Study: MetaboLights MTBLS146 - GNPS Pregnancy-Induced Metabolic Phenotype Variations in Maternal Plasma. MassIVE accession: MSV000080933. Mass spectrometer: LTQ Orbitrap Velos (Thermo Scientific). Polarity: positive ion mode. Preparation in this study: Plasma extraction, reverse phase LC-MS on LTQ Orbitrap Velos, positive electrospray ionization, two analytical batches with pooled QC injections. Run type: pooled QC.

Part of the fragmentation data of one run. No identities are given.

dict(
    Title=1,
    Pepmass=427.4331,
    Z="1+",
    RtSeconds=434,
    peaks=[(339.7550,100),(396.1236,31),(413.4033,12),(338.7848,4)]
)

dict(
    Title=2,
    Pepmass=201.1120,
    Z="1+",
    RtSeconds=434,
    peaks=[(183.1282,100),(129.0807,94),(111.1011,28),(156.9822,7),(169.0312,7),(147.1234,6),(155.0251,4),(101.1135,4)]
)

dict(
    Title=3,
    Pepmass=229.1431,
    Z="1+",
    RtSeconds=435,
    peaks=[(211.1586,100),(147.0837,37),(129.1084,32),(193.1688,12),(111.1090,7),(141.1420,4)]
)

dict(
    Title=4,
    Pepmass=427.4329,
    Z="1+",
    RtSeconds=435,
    peaks=[(339.7048,100),(396.1098,31),(394.4739,10),(413.3806,10),(357.4288,9),(338.8111,4)]
)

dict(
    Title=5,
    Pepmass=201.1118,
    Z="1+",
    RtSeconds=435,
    peaks=[(183.1022,100),(129.0693,98),(111.1014,28),(169.1388,8),(157.0326,7),(147.0775,7),(155.0415,4),(165.0663,3),(173.0860,3)]
)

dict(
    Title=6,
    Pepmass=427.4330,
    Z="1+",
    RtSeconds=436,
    peaks=[(339.7370,100),(396.1820,27),(413.4588,10)]
)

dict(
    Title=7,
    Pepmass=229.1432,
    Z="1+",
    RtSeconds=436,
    peaks=[(211.1238,100),(147.0716,41),(129.0618,31),(193.1327,11),(111.1188,6),(141.1164,4)]
)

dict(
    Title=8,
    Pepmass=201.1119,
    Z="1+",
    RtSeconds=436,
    peaks=[(183.1133,100),(129.0562,91),(111.1008,27),(147.0738,7),(169.0375,6),(157.0007,6),(101.1255,4),(173.1234,4),(155.0173,4)]
)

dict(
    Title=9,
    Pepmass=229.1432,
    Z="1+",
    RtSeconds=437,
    peaks=[(211.1276,100),(147.0514,40),(129.0879,32),(193.0797,11),(111.0932,6),(83.0964,5),(141.0896,5)]
)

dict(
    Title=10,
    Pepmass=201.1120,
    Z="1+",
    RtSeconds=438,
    peaks=[(183.1031,100),(129.0887,98),(111.0906,28),(169.0122,8),(147.0924,7),(157.0060,7),(155.0116,4),(101.1303,3),(173.0527,3)]
)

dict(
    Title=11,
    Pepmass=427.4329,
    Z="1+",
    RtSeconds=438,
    peaks=[(339.7879,100),(396.1358,35),(413.4130,11),(338.8592,5)]
)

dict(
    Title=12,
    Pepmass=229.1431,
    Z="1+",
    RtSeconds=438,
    peaks=[(211.1554,100),(147.0589,40),(129.0694,32),(193.1328,11),(111.1063,6),(141.1241,4),(83.0838,3)]
)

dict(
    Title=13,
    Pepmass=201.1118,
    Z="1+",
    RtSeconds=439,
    peaks=[(183.0768,100),(129.0685,93),(111.0780,30),(169.0281,8),(147.0728,7),(157.0013,7),(101.0970,4),(155.0508,4),(173.1390,3)]
)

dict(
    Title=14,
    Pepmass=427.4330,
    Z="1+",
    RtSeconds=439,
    peaks=[(395.6864,100),(339.6872,94),(413.4394,9),(357.4261,8)]
)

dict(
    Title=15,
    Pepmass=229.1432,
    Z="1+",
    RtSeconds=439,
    peaks=[(211.1296,100),(147.0579,38),(129.0663,31),(193.0948,10),(111.0905,5),(83.1184,4),(141.1207,4),(101.1095,3)]
)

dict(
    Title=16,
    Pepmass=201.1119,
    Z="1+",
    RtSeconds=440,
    peaks=[(183.0848,100),(129.0403,95),(111.1012,28),(169.0125,7),(147.0691,7),(156.9993,6),(88.0884,4),(101.0641,4),(155.0026,3),(173.0145,3)]
)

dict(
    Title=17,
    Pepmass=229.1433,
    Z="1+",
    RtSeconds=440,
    peaks=[(211.1269,100),(147.0648,37),(129.0608,33),(193.0933,13),(111.0993,6),(141.1003,4),(88.0986,4)]
)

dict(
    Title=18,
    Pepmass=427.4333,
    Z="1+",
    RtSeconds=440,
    peaks=[(339.8335,100),(395.7332,99),(338.8107,6)]
)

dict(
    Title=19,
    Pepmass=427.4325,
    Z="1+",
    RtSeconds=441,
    peaks=[(339.7142,100),(395.3832,88),(396.1167,31),(413.3725,11),(338.7680,4)]
)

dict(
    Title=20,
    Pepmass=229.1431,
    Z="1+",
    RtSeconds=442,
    peaks=[(211.1261,100),(147.0824,39),(129.1105,33),(193.1379,13),(111.1046,6),(83.1157,5),(88.1181,4)]
)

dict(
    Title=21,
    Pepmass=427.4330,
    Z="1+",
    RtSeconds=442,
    peaks=[(339.7505,100),(396.0020,58),(395.3888,47),(413.4108,12),(338.7511,4)]
)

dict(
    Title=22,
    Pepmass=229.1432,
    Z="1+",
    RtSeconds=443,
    peaks=[(211.1601,100),(147.0490,37),(129.0834,29),(193.1299,11),(111.0978,5),(141.1413,4),(88.1076,4)]
)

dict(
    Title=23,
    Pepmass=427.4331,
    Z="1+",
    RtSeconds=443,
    peaks=[(339.7163,100),(395.4683,90),(396.1773,26)]
)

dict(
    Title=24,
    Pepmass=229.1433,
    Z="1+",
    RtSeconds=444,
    peaks=[(211.0858,100),(147.0619,38),(129.0347,31),(193.0685,12),(111.0742,6),(83.1043,5),(141.1051,4),(88.1145,3),(197.0450,3)]
)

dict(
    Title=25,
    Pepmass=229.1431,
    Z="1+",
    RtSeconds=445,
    peaks=[(211.1164,100),(147.0363,39),(129.0817,32),(193.0696,12),(111.0749,6),(141.0939,4),(83.0905,4),(88.0756,4)]
)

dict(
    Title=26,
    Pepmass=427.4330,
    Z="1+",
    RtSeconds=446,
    peaks=[(340.0343,100),(396.1195,64),(413.4008,20),(394.4836,18)]
)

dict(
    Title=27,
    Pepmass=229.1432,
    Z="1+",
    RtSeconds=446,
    peaks=[(211.1296,100),(147.0576,37),(129.0748,32),(193.0650,12),(111.0883,6),(141.1154,5)]
)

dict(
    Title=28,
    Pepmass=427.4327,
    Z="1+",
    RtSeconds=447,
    peaks=[(396.1673,100),(340.2003,75),(413.4556,28)]
)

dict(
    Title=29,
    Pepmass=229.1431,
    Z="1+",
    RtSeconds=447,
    peaks=[(211.1023,100),(147.0516,39),(129.0487,34),(193.1037,13),(111.1114,6),(141.1057,5),(83.1009,4),(88.1143,3)]
)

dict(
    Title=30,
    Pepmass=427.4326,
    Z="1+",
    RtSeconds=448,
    peaks=[(395.3854,100),(396.0107,84),(413.4406,10)]
)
